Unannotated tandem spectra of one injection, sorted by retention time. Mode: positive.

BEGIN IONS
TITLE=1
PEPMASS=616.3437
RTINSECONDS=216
540.0093 100
229.1531 76
475.9978 41
477.9898 37
226.1573 37
558.0143 33
159.0734 26
493.2877 22
131.0786 21
393.9671 21
351.9572 18
230.1600 16
268.1352 15
246.1088 15
185.0887 14
245.1279 14
331.9500 14
559.3246 13
289.9400 13
493.7914 12
455.9983 11
513.3037 11
325.2217 11
415.9699 10
313.1842 10
413.7421 10
END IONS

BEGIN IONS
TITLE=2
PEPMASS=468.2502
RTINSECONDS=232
344.1733 100
343.1644 24
345.1758 23
285.1607 17
468.2526 8
156.0771 8
271.1409 5
342.1554 5
286.1621 4
110.0684 4
466.2943 3
297.1533 2
207.1116 2
END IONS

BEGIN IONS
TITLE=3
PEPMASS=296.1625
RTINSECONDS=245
124.0758 100
285.1596 100
125.0832 64
164.0697 60
110.0593 58
136.0762 46
211.1241 43
270.1342 38
225.1366 32
283.1433 30
226.1434 29
224.1286 28
212.1269 24
180.1028 18
286.1654 16
269.1300 16
271.1436 15
END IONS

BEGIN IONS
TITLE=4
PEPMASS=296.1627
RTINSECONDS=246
124.0748 100
285.1587 86
164.0711 45
211.1220 36
125.0813 35
110.0606 32
271.1449 26
136.0745 24
286.1634 23
225.1393 20
269.1292 19
283.1433 17
270.1384 16
212.1272 14
126.0904 13
180.1000 12
197.1037 11
239.1547 9
264.1271 7
284.1485 7
226.1444 7
148.0742 7
265.1304 7
282.1349 7
137.0798 6
213.1371 6
272.1475 6
79.0493 5
END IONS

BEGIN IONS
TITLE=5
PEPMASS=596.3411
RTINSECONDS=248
344.1724 100
343.1656 47
345.1750 33
593.3322 29
468.2494 17
469.2561 16
594.3363 16
470.2630 12
346.1788 5
471.2673 3
285.1603 2
END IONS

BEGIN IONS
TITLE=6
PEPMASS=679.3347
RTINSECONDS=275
192.1010 100
343.1653 34
389.1700 32
317.1868 32
301.1549 29
264.0860 26
554.2438 24
429.1657 21
220.0948 16
266.1022 16
357.1806 11
327.1700 11
367.1619 11
492.2501 11
166.0838 10
344.1664 10
430.1670 9
193.1046 9
265.0910 9
204.1000 9
194.1185 8
494.2682 7
555.2590 6
303.1761 6
291.1568 5
END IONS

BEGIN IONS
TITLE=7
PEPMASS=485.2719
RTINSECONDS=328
162.1119 100
426.1971 19
163.1152 16
324.1588 6
427.1966 5
471.3047 5
103.0386 5
342.1714 5
85.0281 5
END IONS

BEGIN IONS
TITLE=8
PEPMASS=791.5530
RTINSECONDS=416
451.2735 100
433.2626 50
791.5482 29
452.2759 28
434.2677 17
415.2567 10
453.2798 5
163.1470 4
456.2723 4
435.2617 4
END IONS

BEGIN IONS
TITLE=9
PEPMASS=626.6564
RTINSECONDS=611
623.0316 100
624.0347 81
541.0062 20
190.9014 9
542.0068 8
478.9910 7
559.0215 7
622.0280 6
625.0402 6
540.0073 6
476.9952 4
477.9861 4
394.9691 4
456.9872 4
289.9427 4
415.9713 3
269.9309 3
245.9369 2
479.9966 2
393.9666 2
291.9348 2
560.0135 2
204.9732 2
END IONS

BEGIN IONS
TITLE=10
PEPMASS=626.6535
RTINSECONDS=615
623.0311 100
624.0336 70
541.0103 15
625.0372 8
478.9929 6
622.0316 6
190.8986 5
542.0137 5
477.9953 5
559.0191 4
560.0252 4
476.9973 4
540.0035 3
458.9880 3
413.9765 3
479.9902 3
331.9571 2
415.9758 2
455.9875 2
END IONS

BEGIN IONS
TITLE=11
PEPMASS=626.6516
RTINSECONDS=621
623.0308 100
624.0339 75
541.0109 15
625.0372 8
478.9905 6
559.0165 6
542.0131 6
190.9012 6
540.0103 5
622.0327 5
477.0016 4
394.9718 4
477.9915 3
416.9757 3
560.0214 3
414.9776 3
456.9960 2
245.9388 2
END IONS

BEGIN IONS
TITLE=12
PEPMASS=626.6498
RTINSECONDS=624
623.0323 100
624.0322 73
541.0070 12
625.0396 6
622.0307 6
478.9875 5
559.0164 5
542.0108 5
540.0074 4
190.9002 4
393.9668 3
351.9604 3
477.9876 3
394.9751 3
414.9783 2
456.9997 2
475.9930 2
331.9548 2
415.9801 2
560.0163 2
END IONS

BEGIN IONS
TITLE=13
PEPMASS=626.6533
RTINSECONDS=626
623.0320 100
624.0336 74
541.0070 17
625.0345 8
542.0142 8
540.0045 7
559.0214 6
477.9926 5
478.9959 4
476.9940 4
622.0274 4
393.9701 4
190.9007 3
456.9895 3
394.9762 3
331.9536 3
289.9380 2
351.9551 2
475.9994 2
413.9742 2
415.9693 2
414.9812 2
END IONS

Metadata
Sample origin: Homo sapiens
MS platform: impact
Material: feces
Treatment: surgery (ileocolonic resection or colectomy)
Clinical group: ulcerative colitis
Dataset: SEED Grants - IBD Fecal
Repository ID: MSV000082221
